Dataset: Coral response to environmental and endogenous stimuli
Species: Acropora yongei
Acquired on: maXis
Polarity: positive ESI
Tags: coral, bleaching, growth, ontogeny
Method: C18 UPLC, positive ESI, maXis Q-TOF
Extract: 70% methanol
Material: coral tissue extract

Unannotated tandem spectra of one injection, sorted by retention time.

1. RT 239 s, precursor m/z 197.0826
{116.937 : 21, 122.949 : 27, 123.005 : 9, 128.953 : 15, 134.949 : 16, 135.945 : 11, 138.952 : 75, 139.949 : 16, 140.958 : 34, 143.941 : 16, 148.975 : 22, 152.953 : 14, 156.964 : 100, 157.965 : 18, 158.973 : 33, 159.063 : 9, 162.957 : 5, 163.170 : 6, 164.916 : 18, 170.956 : 16, 172.997 : 14, 174.975 : 49, 176.885 : 15, 176.911 : 8, 176.980 : 24, 179.939 : 10, 180.904 : 18, 192.984 : 11, 195.035 : 19}

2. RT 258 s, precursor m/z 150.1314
{90.902 : 6, 105.063 : 8, 107.073 : 7, 115.050 : 9, 116.051 : 5, 116.939 : 8, 117.063 : 3, 118.073 : 8, 119.077 : 5, 120.080 : 17, 121.089 : 6, 122.059 : 7, 122.916 : 5, 123.922 : 3, 127.983 : 5, 132.079 : 7, 134.097 : 63, 134.946 : 6, 135.104 : 100, 136.106 : 13, 136.937 : 4, 150.128 : 11}

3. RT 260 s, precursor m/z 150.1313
{100.953 : 8, 106.005 : 9, 106.068 : 10, 107.072 : 11, 108.083 : 10, 116.933 : 11, 118.927 : 7, 119.088 : 7, 120.081 : 31, 122.095 : 9, 126.974 : 7, 134.097 : 65, 134.961 : 7, 135.105 : 100, 135.164 : 3, 136.068 : 7, 136.111 : 7, 138.093 : 7, 150.128 : 17}

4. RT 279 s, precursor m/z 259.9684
{97.991 : 12, 101.963 : 17, 112.926 : 14, 116.934 : 14, 124.007 : 12, 128.986 : 18, 133.977 : 12, 150.898 : 15, 161.100 : 12, 164.947 : 14, 165.930 : 18, 170.967 : 15, 173.125 : 15, 174.911 : 12, 176.906 : 12, 182.920 : 20, 183.912 : 15, 198.916 : 13, 200.926 : 25, 201.927 : 14, 202.924 : 13, 208.938 : 18, 210.919 : 16, 212.924 : 20, 216.927 : 12, 217.044 : 14, 218.937 : 100, 224.934 : 15, 225.938 : 16, 234.939 : 21, 236.790 : 12, 236.945 : 55, 237.878 : 12, 252.950 : 33, 253.955 : 18, 254.904 : 18}

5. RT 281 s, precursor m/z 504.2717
{98.070 : 7, 105.071 : 7, 116.022 : 9, 141.967 : 7, 161.093 : 7, 161.141 : 9, 162.024 : 13, 256.266 : 6, 264.202 : 6, 276.902 : 6, 277.051 : 7, 317.866 : 8, 336.902 : 7, 341.183 : 13, 342.205 : 8, 343.207 : 8, 362.848 : 8, 372.076 : 8, 372.914 : 8, 377.107 : 10, 381.809 : 8, 381.945 : 7, 388.841 : 8, 391.999 : 10, 392.050 : 8, 393.055 : 8, 397.860 : 9, 401.353 : 7, 407.456 : 8, 416.663 : 6, 421.846 : 7, 431.201 : 6, 466.076 : 8, 489.232 : 7, 502.049 : 8, 504.265 : 100}

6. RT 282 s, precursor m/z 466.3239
{107.084 : 16, 109.098 : 18, 121.102 : 18, 131.085 : 16, 147.114 : 28, 158.082 : 40, 169.096 : 18, 173.132 : 18, 175.147 : 17, 199.148 : 21, 209.131 : 54, 211.150 : 27, 212.126 : 15, 213.163 : 36, 215.186 : 15, 227.143 : 59, 227.181 : 24, 228.183 : 15, 241.159 : 15, 243.174 : 15, 249.170 : 16, 250.145 : 15, 255.176 : 16, 256.178 : 18, 265.187 : 26, 281.230 : 16, 293.223 : 22, 295.206 : 15, 318.209 : 17, 319.243 : 96, 320.247 : 22, 337.254 : 100, 338.255 : 35, 352.875 : 19, 412.285 : 63, 413.280 : 23}

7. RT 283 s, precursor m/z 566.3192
{125.000 : 17, 135.007 : 13, 139.072 : 14, 166.064 : 10, 184.073 : 100, 185.079 : 11, 227.188 : 14, 253.886 : 14, 260.052 : 17, 277.182 : 41, 278.178 : 15, 279.189 : 14, 295.191 : 16, 330.855 : 21, 351.225 : 17, 354.863 : 11, 355.070 : 10, 386.216 : 14, 396.846 : 17, 401.848 : 14, 414.851 : 18, 427.296 : 21, 427.510 : 14, 440.796 : 20, 440.988 : 14, 441.457 : 16, 451.850 : 24, 454.820 : 12, 478.790 : 12, 490.787 : 15, 509.852 : 12, 530.783 : 14, 535.134 : 12, 536.208 : 11, 546.980 : 17, 548.289 : 15}

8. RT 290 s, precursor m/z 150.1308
{100.021 : 8, 103.057 : 5, 106.068 : 6, 108.078 : 7, 116.935 : 5, 118.067 : 5, 119.064 : 7, 120.082 : 33, 121.089 : 5, 122.102 : 5, 122.945 : 4, 133.083 : 6, 134.097 : 61, 134.935 : 7, 135.106 : 100, 136.054 : 2, 136.106 : 14, 138.090 : 6, 148.012 : 5, 148.116 : 6, 150.130 : 30}

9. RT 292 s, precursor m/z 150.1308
{90.020 : 6, 104.052 : 6, 105.051 : 4, 106.066 : 9, 107.074 : 6, 107.094 : 5, 108.077 : 4, 116.934 : 8, 117.068 : 6, 118.063 : 3, 119.073 : 5, 120.082 : 34, 121.085 : 9, 122.099 : 5, 133.074 : 4, 133.094 : 4, 134.098 : 58, 134.943 : 7, 135.104 : 100, 135.136 : 2, 136.045 : 3, 136.107 : 14, 136.938 : 4, 148.114 : 5}

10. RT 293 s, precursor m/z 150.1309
{104.902 : 6, 106.068 : 7, 109.083 : 6, 115.053 : 3, 116.933 : 4, 117.070 : 4, 119.077 : 3, 119.147 : 3, 120.082 : 26, 120.117 : 3, 121.084 : 10, 122.020 : 6, 132.006 : 6, 132.086 : 3, 133.074 : 4, 134.097 : 81, 134.937 : 3, 135.007 : 6, 135.104 : 100, 135.970 : 2, 136.047 : 3, 136.106 : 31, 137.112 : 6}

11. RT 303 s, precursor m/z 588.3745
{184.074 : 100, 185.070 : 16, 250.195 : 12, 307.146 : 13, 315.048 : 16, 336.723 : 11, 338.903 : 15, 349.272 : 17, 349.354 : 12, 369.895 : 8, 390.805 : 12, 393.272 : 10, 394.358 : 9, 398.872 : 11, 405.299 : 9, 406.287 : 9, 414.326 : 17, 431.853 : 13, 438.917 : 10, 439.868 : 12, 440.819 : 16, 442.841 : 9, 446.866 : 12, 462.820 : 8, 486.532 : 15, 495.843 : 12, 502.503 : 17, 503.186 : 7, 504.821 : 11, 505.944 : 9, 522.825 : 18, 523.116 : 11, 529.339 : 8, 543.823 : 9, 547.785 : 9, 570.337 : 9}

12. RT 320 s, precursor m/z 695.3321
{144.063 : 5, 188.125 : 4, 239.175 : 4, 275.116 : 5, 292.077 : 3, 350.244 : 3, 356.152 : 3, 357.146 : 5, 371.220 : 4, 385.188 : 3, 400.281 : 2, 413.269 : 4, 429.920 : 4, 431.812 : 3, 449.783 : 3, 533.279 : 3, 534.288 : 5, 537.632 : 3, 539.803 : 2, 545.194 : 4, 547.003 : 4, 548.298 : 4, 548.782 : 3, 548.824 : 3, 549.641 : 4, 556.845 : 5, 557.789 : 4, 564.767 : 3, 568.282 : 3, 568.771 : 3, 600.801 : 2, 604.783 : 5, 611.305 : 3, 675.109 : 3, 675.430 : 4, 695.322 : 100}

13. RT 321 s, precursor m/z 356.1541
{98.975 : 24, 120.089 : 16, 129.022 : 16, 131.003 : 36, 131.086 : 17, 147.030 : 38, 147.105 : 17, 156.038 : 45, 158.999 : 28, 161.125 : 16, 183.036 : 28, 187.045 : 20, 191.026 : 18, 194.094 : 58, 201.003 : 28, 219.049 : 29, 222.900 : 19, 225.012 : 17, 228.053 : 45, 229.198 : 24, 237.038 : 18, 237.065 : 17, 245.110 : 17, 275.120 : 100, 277.916 : 18, 280.890 : 20, 293.052 : 46, 304.133 : 21, 308.908 : 28, 311.069 : 30, 312.909 : 22, 313.155 : 19, 313.210 : 24, 333.084 : 18, 354.199 : 17, 356.150 : 27}

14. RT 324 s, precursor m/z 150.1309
{91.056 : 9, 93.071 : 4, 103.055 : 5, 105.061 : 5, 106.066 : 12, 107.073 : 3, 107.092 : 3, 108.079 : 4, 115.055 : 4, 116.933 : 2, 119.075 : 4, 120.082 : 19, 124.074 : 4, 128.019 : 4, 132.082 : 3, 134.097 : 64, 134.986 : 5, 135.042 : 4, 135.105 : 100, 136.008 : 3, 136.111 : 18, 138.088 : 4, 150.129 : 14}

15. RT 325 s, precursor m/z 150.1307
{104.009 : 4, 104.056 : 4, 106.069 : 7, 107.076 : 7, 108.083 : 4, 115.061 : 2, 115.966 : 5, 116.930 : 3, 117.055 : 4, 117.071 : 4, 118.071 : 5, 119.076 : 4, 120.028 : 4, 120.082 : 26, 121.086 : 6, 122.096 : 4, 123.067 : 3, 123.109 : 3, 132.082 : 3, 133.090 : 4, 134.098 : 63, 134.944 : 3, 135.104 : 100, 136.107 : 17, 137.140 : 4, 142.834 : 4, 144.114 : 2, 148.112 : 3, 150.131 : 7}

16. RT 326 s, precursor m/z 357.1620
{105.071 : 16, 130.999 : 14, 131.086 : 15, 133.104 : 13, 147.033 : 32, 156.036 : 100, 158.994 : 23, 168.040 : 14, 170.993 : 12, 182.034 : 15, 185.014 : 14, 189.011 : 16, 191.023 : 22, 191.041 : 26, 194.095 : 26, 195.104 : 17, 201.009 : 16, 203.025 : 16, 217.041 : 15, 219.018 : 22, 219.049 : 25, 228.058 : 87, 229.063 : 12, 233.034 : 16, 242.112 : 13, 261.022 : 12, 269.129 : 12, 275.037 : 13, 275.123 : 38, 275.900 : 13, 276.128 : 49, 293.054 : 22, 311.058 : 31, 313.151 : 14, 315.163 : 26, 357.161 : 50}

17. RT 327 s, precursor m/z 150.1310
{91.052 : 6, 92.050 : 3, 94.060 : 3, 98.977 : 4, 106.063 : 3, 107.075 : 6, 108.904 : 4, 112.894 : 3, 116.931 : 9, 117.066 : 9, 119.075 : 5, 120.084 : 12, 121.088 : 5, 123.066 : 5, 133.083 : 5, 134.099 : 65, 134.937 : 4, 135.104 : 100, 136.111 : 14, 136.135 : 6, 137.115 : 4, 139.104 : 3, 140.960 : 9, 148.114 : 5, 150.127 : 15}

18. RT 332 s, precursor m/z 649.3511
{147.082 : 37, 149.099 : 47, 182.106 : 67, 229.980 : 38, 393.272 : 45, 402.877 : 24, 441.264 : 22, 457.318 : 45, 458.831 : 46, 478.802 : 20, 486.849 : 25, 487.279 : 45, 500.779 : 46, 514.771 : 66, 529.248 : 22, 537.235 : 35, 541.210 : 100, 542.222 : 39, 542.256 : 58, 544.228 : 27, 544.892 : 32, 549.263 : 32, 556.774 : 35, 558.264 : 24, 562.792 : 20, 564.786 : 26, 584.253 : 35, 586.921 : 48, 587.022 : 44, 617.273 : 17, 621.097 : 40, 629.257 : 49, 640.429 : 27}

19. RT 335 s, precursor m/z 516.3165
{104.109 : 55, 119.093 : 8, 135.116 : 9, 137.012 : 11, 184.073 : 100, 185.080 : 12, 186.075 : 10, 193.090 : 10, 198.952 : 17, 258.111 : 12, 296.939 : 11, 317.097 : 9, 319.231 : 8, 321.836 : 10, 329.250 : 9, 341.231 : 9, 353.175 : 9, 377.343 : 13, 378.845 : 15, 378.880 : 10, 382.401 : 9, 402.846 : 12, 404.854 : 11, 406.373 : 14, 411.351 : 12, 412.850 : 11, 421.790 : 11, 424.812 : 13, 430.846 : 8, 434.854 : 12, 450.831 : 14, 466.791 : 8, 470.837 : 13, 476.881 : 8, 498.294 : 10, 516.312 : 14}

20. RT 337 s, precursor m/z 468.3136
{103.940 : 17, 161.955 : 15, 184.074 : 100, 185.079 : 30, 186.078 : 15, 191.968 : 13, 201.094 : 23, 231.062 : 15, 255.117 : 17, 258.117 : 20, 285.085 : 19, 318.875 : 13, 325.896 : 15, 334.860 : 24, 335.869 : 12, 337.253 : 12, 344.876 : 15, 352.883 : 17, 354.219 : 12, 354.868 : 17, 355.876 : 21, 357.045 : 13, 358.924 : 15, 361.791 : 19, 366.885 : 13, 367.137 : 13, 370.232 : 23, 380.826 : 17, 384.154 : 24, 391.227 : 13, 392.826 : 23, 417.260 : 23, 420.829 : 18, 422.836 : 14, 424.844 : 15, 427.284 : 15}

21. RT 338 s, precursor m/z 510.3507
{87.108 : 14, 104.072 : 10, 104.108 : 66, 107.084 : 15, 132.099 : 64, 136.010 : 12, 156.989 : 10, 178.108 : 24, 207.993 : 10, 208.096 : 15, 216.122 : 11, 279.106 : 15, 282.875 : 11, 294.873 : 10, 305.134 : 10, 313.203 : 13, 335.856 : 18, 335.906 : 12, 342.190 : 11, 347.835 : 12, 361.969 : 15, 362.374 : 12, 363.846 : 10, 370.902 : 15, 376.021 : 19, 396.840 : 14, 401.165 : 11, 419.047 : 10, 430.850 : 12, 432.864 : 10, 446.850 : 13, 454.802 : 11, 456.200 : 12, 461.345 : 11, 471.977 : 10, 510.344 : 100}

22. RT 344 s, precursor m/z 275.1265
{98.977 : 13, 121.098 : 17, 126.970 : 16, 129.079 : 14, 131.001 : 65, 140.913 : 15, 147.031 : 100, 151.005 : 15, 152.951 : 15, 152.990 : 16, 153.944 : 18, 156.043 : 18, 158.998 : 22, 162.944 : 15, 187.029 : 15, 191.026 : 14, 194.940 : 14, 195.921 : 15, 197.056 : 16, 203.020 : 14, 209.076 : 15, 212.930 : 15, 214.919 : 15, 218.929 : 18, 221.897 : 14, 221.971 : 14, 224.913 : 16, 226.972 : 17, 233.896 : 15, 234.962 : 21, 242.914 : 17, 248.109 : 15, 251.046 : 14, 259.090 : 18, 261.910 : 16, 263.097 : 15}

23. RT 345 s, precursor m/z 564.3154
{105.071 : 5, 117.070 : 5, 119.088 : 6, 121.101 : 5, 135.122 : 5, 143.085 : 6, 146.982 : 100, 147.984 : 6, 155.085 : 6, 157.101 : 5, 163.142 : 6, 173.123 : 5, 201.163 : 6, 240.094 : 6, 265.057 : 5, 270.024 : 5, 294.985 : 5, 341.167 : 5, 359.257 : 50, 360.262 : 10, 381.241 : 47, 382.245 : 19, 383.039 : 5, 386.975 : 6, 400.866 : 5, 421.780 : 5, 437.934 : 6, 463.810 : 7, 468.808 : 5, 477.164 : 5, 486.791 : 6, 488.901 : 5, 497.573 : 5, 505.232 : 68, 505.332 : 5, 506.235 : 27}

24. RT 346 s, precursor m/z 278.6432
{95.088 : 14, 98.987 : 19, 104.110 : 29, 105.004 : 14, 112.994 : 39, 125.000 : 40, 130.024 : 15, 134.941 : 13, 139.030 : 16, 152.951 : 28, 154.948 : 15, 161.034 : 17, 161.995 : 13, 162.947 : 51, 166.057 : 23, 167.043 : 14, 180.956 : 13, 181.029 : 39, 184.074 : 100, 185.072 : 16, 194.937 : 22, 200.913 : 16, 200.975 : 13, 211.064 : 14, 212.944 : 25, 213.029 : 14, 218.916 : 14, 226.007 : 16, 232.030 : 17, 240.100 : 36, 241.103 : 17, 243.022 : 18, 243.106 : 23, 251.017 : 16, 258.098 : 19}

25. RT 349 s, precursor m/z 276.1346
{91.056 : 27, 95.087 : 29, 99.990 : 29, 106.075 : 17, 112.992 : 35, 118.031 : 16, 119.088 : 45, 120.023 : 17, 129.070 : 28, 131.001 : 100, 142.990 : 16, 147.028 : 30, 149.014 : 26, 152.955 : 19, 156.036 : 75, 159.003 : 22, 167.039 : 16, 168.899 : 19, 170.960 : 34, 176.903 : 20, 176.943 : 16, 179.144 : 17, 184.073 : 25, 187.990 : 23, 191.056 : 16, 191.913 : 17, 193.872 : 16, 195.917 : 18, 200.036 : 16, 203.025 : 30, 209.894 : 17, 211.982 : 20, 214.929 : 16, 217.036 : 18, 219.009 : 16, 232.925 : 20}

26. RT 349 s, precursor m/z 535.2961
{104.107 : 100, 105.115 : 14, 105.911 : 6, 132.102 : 34, 163.145 : 9, 178.104 : 27, 179.104 : 6, 184.075 : 7, 206.074 : 7, 237.025 : 7, 250.938 : 6, 259.060 : 7, 259.096 : 8, 259.137 : 7, 276.038 : 5, 277.093 : 5, 277.129 : 9, 279.038 : 7, 289.896 : 6, 310.131 : 6, 327.078 : 7, 332.946 : 5, 333.164 : 5, 353.409 : 6, 359.254 : 6, 362.828 : 6, 374.801 : 6, 394.839 : 6, 399.050 : 8, 415.261 : 8, 447.661 : 5, 463.145 : 5, 464.834 : 5, 501.267 : 6, 532.594 : 5, 533.261 : 7}

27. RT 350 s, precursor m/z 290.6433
{91.054 : 65, 104.108 : 72, 105.075 : 40, 105.114 : 48, 116.984 : 43, 133.105 : 39, 139.027 : 47, 145.101 : 57, 147.112 : 42, 149.033 : 47, 150.043 : 47, 159.060 : 39, 162.949 : 100, 163.017 : 38, 166.063 : 38, 170.015 : 54, 175.110 : 37, 176.961 : 36, 180.960 : 42, 184.073 : 74, 188.914 : 36, 192.976 : 38, 199.049 : 38, 207.978 : 38, 210.965 : 50, 211.075 : 38, 213.048 : 49, 213.167 : 38, 221.150 : 44, 232.973 : 38, 240.040 : 43, 240.941 : 58, 244.029 : 39, 259.006 : 43, 261.919 : 37, 276.177 : 43}

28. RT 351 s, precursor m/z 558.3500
{55.930 : 8, 196.099 : 16, 243.007 : 16, 261.031 : 16, 294.889 : 10, 346.985 : 9, 353.155 : 15, 359.998 : 14, 378.917 : 16, 384.824 : 18, 392.834 : 9, 399.251 : 38, 405.421 : 10, 407.777 : 19, 411.353 : 19, 413.261 : 9, 433.803 : 15, 436.943 : 12, 442.497 : 13, 449.217 : 7, 454.144 : 8, 454.806 : 10, 455.257 : 22, 456.824 : 15, 468.821 : 13, 479.228 : 17, 497.803 : 11, 499.263 : 100, 500.254 : 50, 500.322 : 13, 501.278 : 15, 507.553 : 20, 536.391 : 18, 538.416 : 15, 541.195 : 19, 551.924 : 10}

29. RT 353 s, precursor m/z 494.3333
{104.102 : 10, 125.002 : 14, 163.008 : 10, 181.025 : 12, 184.075 : 100, 212.010 : 15, 220.929 : 10, 221.106 : 10, 254.037 : 10, 274.896 : 16, 280.934 : 11, 312.270 : 10, 315.055 : 20, 320.194 : 19, 355.073 : 14, 358.848 : 11, 366.845 : 13, 366.923 : 9, 369.887 : 17, 379.820 : 16, 388.860 : 14, 391.856 : 17, 391.904 : 16, 392.314 : 16, 396.083 : 15, 405.834 : 14, 417.963 : 11, 420.890 : 19, 429.809 : 20, 433.940 : 13, 436.827 : 16, 438.921 : 12, 444.900 : 14, 447.986 : 11, 478.297 : 15, 483.088 : 14}

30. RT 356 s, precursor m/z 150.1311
{91.060 : 3, 93.069 : 4, 94.068 : 3, 95.070 : 2, 105.060 : 2, 106.067 : 4, 107.072 : 3, 107.087 : 2, 108.082 : 3, 109.084 : 3, 116.058 : 2, 116.930 : 3, 120.080 : 17, 121.083 : 2, 121.962 : 2, 122.103 : 3, 131.077 : 3, 132.079 : 3, 133.092 : 6, 134.097 : 48, 134.942 : 3, 135.104 : 100, 135.161 : 2, 135.180 : 3, 136.109 : 14, 148.114 : 3, 150.128 : 13}

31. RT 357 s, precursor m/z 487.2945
{110.105 : 71, 203.042 : 69, 211.147 : 84, 221.094 : 67, 255.097 : 54, 261.018 : 47, 261.131 : 57, 262.032 : 69, 263.187 : 69, 269.148 : 79, 285.293 : 50, 298.082 : 64, 312.903 : 87, 322.895 : 64, 325.224 : 49, 326.050 : 81, 338.880 : 57, 347.879 : 50, 353.798 : 73, 353.828 : 40, 370.836 : 66, 370.867 : 41, 386.051 : 71, 389.479 : 66, 409.849 : 69, 413.260 : 73, 416.824 : 70, 423.514 : 100, 424.129 : 57, 427.830 : 56, 428.859 : 79, 434.819 : 83, 435.205 : 41, 440.402 : 53, 444.823 : 44, 446.878 : 77}

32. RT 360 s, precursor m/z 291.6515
{104.110 : 32, 112.997 : 20, 117.998 : 39, 122.976 : 19, 125.002 : 100, 127.010 : 20, 131.001 : 21, 135.113 : 22, 137.013 : 27, 145.099 : 34, 166.063 : 26, 169.046 : 19, 177.021 : 21, 180.957 : 31, 181.024 : 22, 184.075 : 68, 185.088 : 19, 189.062 : 20, 193.945 : 23, 198.967 : 24, 211.102 : 18, 217.076 : 21, 222.959 : 21, 240.103 : 24, 245.087 : 20, 246.057 : 27, 247.125 : 26, 248.890 : 22, 248.968 : 21, 250.938 : 20, 254.989 : 20, 261.907 : 18, 265.130 : 34, 266.123 : 18, 267.925 : 20, 289.149 : 19}

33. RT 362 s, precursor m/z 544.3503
{104.106 : 19, 137.101 : 16, 146.978 : 15, 168.987 : 18, 175.152 : 21, 176.968 : 14, 184.075 : 100, 185.078 : 16, 228.134 : 20, 243.101 : 13, 292.887 : 12, 306.896 : 24, 330.968 : 19, 334.857 : 13, 337.276 : 13, 338.860 : 13, 342.246 : 15, 361.273 : 13, 368.970 : 13, 372.154 : 14, 377.138 : 14, 380.834 : 26, 382.880 : 14, 395.481 : 20, 415.296 : 16, 424.459 : 16, 451.495 : 21, 469.314 : 12, 473.150 : 14, 482.800 : 13, 483.248 : 26, 484.240 : 13, 498.493 : 13, 504.810 : 15, 505.239 : 14, 509.916 : 14}

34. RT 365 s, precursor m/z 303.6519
{91.057 : 28, 104.106 : 65, 108.087 : 18, 112.993 : 36, 113.996 : 29, 119.080 : 17, 121.057 : 18, 129.073 : 17, 133.104 : 18, 149.028 : 18, 149.087 : 20, 152.961 : 17, 162.949 : 29, 167.042 : 18, 177.107 : 24, 180.957 : 48, 184.073 : 100, 192.959 : 18, 208.004 : 19, 209.057 : 17, 210.942 : 21, 210.969 : 29, 212.238 : 77, 216.977 : 24, 224.039 : 20, 226.018 : 17, 228.972 : 23, 230.073 : 17, 236.981 : 23, 240.100 : 54, 249.292 : 18, 261.012 : 20, 266.114 : 19, 269.898 : 18, 278.115 : 19, 296.065 : 19}

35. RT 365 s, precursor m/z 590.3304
{104.108 : 83, 105.118 : 6, 121.101 : 8, 133.085 : 7, 146.984 : 24, 176.988 : 8, 248.115 : 6, 248.250 : 5, 264.047 : 8, 293.142 : 6, 304.154 : 9, 306.052 : 8, 324.962 : 6, 349.272 : 9, 385.280 : 17, 386.278 : 6, 387.288 : 6, 406.303 : 7, 407.259 : 23, 408.253 : 7, 409.261 : 6, 410.434 : 6, 420.779 : 8, 487.210 : 14, 505.255 : 6, 509.213 : 7, 525.278 : 6, 528.291 : 7, 531.089 : 7, 531.175 : 5, 531.246 : 100, 532.069 : 6, 532.250 : 49, 533.247 : 19, 535.188 : 6, 537.234 : 6}

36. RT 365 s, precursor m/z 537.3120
{104.108 : 100, 113.023 : 17, 131.084 : 31, 132.101 : 30, 178.108 : 56, 185.036 : 22, 202.068 : 31, 203.054 : 34, 242.926 : 40, 253.156 : 30, 260.080 : 24, 268.101 : 31, 301.204 : 20, 335.121 : 25, 341.141 : 35, 341.204 : 32, 358.840 : 28, 365.152 : 30, 378.274 : 26, 378.847 : 34, 384.784 : 31, 386.947 : 24, 435.031 : 39, 436.997 : 19, 461.237 : 18, 464.556 : 27, 464.920 : 21, 471.211 : 18, 472.257 : 31, 497.084 : 26, 499.052 : 20, 502.793 : 19, 516.234 : 32, 525.267 : 19, 532.746 : 23, 535.322 : 22}

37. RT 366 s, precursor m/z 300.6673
{93.070 : 40, 100.997 : 43, 111.123 : 34, 117.066 : 43, 124.984 : 36, 124.999 : 54, 129.068 : 34, 131.005 : 36, 132.104 : 44, 133.102 : 60, 153.025 : 34, 166.936 : 34, 174.992 : 36, 178.115 : 34, 181.027 : 34, 184.073 : 62, 186.906 : 50, 190.133 : 38, 191.032 : 34, 192.957 : 34, 208.011 : 46, 215.908 : 32, 223.028 : 33, 223.069 : 39, 225.098 : 36, 231.019 : 34, 234.133 : 100, 236.983 : 33, 238.947 : 67, 239.931 : 36, 240.101 : 98, 240.889 : 36, 250.957 : 37, 252.944 : 32, 261.080 : 33, 298.310 : 34}

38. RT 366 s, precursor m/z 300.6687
{97.993 : 23, 98.979 : 23, 102.090 : 23, 104.109 : 100, 112.994 : 44, 117.064 : 24, 119.018 : 25, 131.089 : 27, 132.102 : 46, 133.035 : 23, 141.072 : 24, 141.950 : 26, 152.012 : 24, 156.033 : 26, 159.000 : 23, 162.942 : 30, 184.069 : 61, 194.916 : 26, 204.930 : 23, 209.082 : 23, 210.968 : 41, 216.913 : 39, 218.101 : 31, 219.906 : 24, 221.921 : 24, 222.930 : 23, 227.139 : 28, 234.133 : 37, 234.895 : 31, 239.942 : 24, 244.947 : 28, 262.929 : 26, 265.115 : 33, 272.138 : 25, 284.135 : 23, 290.904 : 24}

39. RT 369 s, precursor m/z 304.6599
{104.107 : 41, 112.990 : 25, 125.000 : 74, 131.004 : 15, 137.005 : 17, 139.032 : 16, 162.945 : 54, 163.015 : 15, 166.064 : 26, 167.049 : 20, 169.048 : 20, 181.028 : 31, 184.074 : 100, 185.075 : 17, 191.946 : 14, 192.961 : 15, 194.053 : 18, 210.966 : 17, 212.243 : 28, 213.980 : 15, 227.107 : 18, 228.973 : 17, 233.896 : 19, 233.932 : 15, 240.099 : 65, 242.204 : 21, 247.132 : 15, 250.069 : 15, 257.076 : 16, 259.068 : 15, 263.937 : 15}

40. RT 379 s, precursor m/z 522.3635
{97.028 : 4, 104.107 : 11, 125.002 : 5, 126.023 : 2, 153.049 : 6, 184.075 : 100, 184.174 : 2, 185.078 : 14, 239.129 : 6, 240.995 : 3, 252.043 : 6, 253.071 : 6, 263.184 : 7, 285.243 : 5, 298.898 : 6, 320.893 : 5, 323.884 : 7, 340.279 : 6, 347.842 : 5, 351.124 : 5, 373.987 : 5, 374.854 : 6, 375.844 : 3, 378.782 : 4, 381.109 : 5, 414.833 : 4, 419.059 : 3, 433.812 : 3, 446.858 : 4, 458.460 : 4, 461.670 : 2, 463.155 : 4, 478.258 : 5, 504.357 : 4, 517.085 : 5, 519.056 : 4}
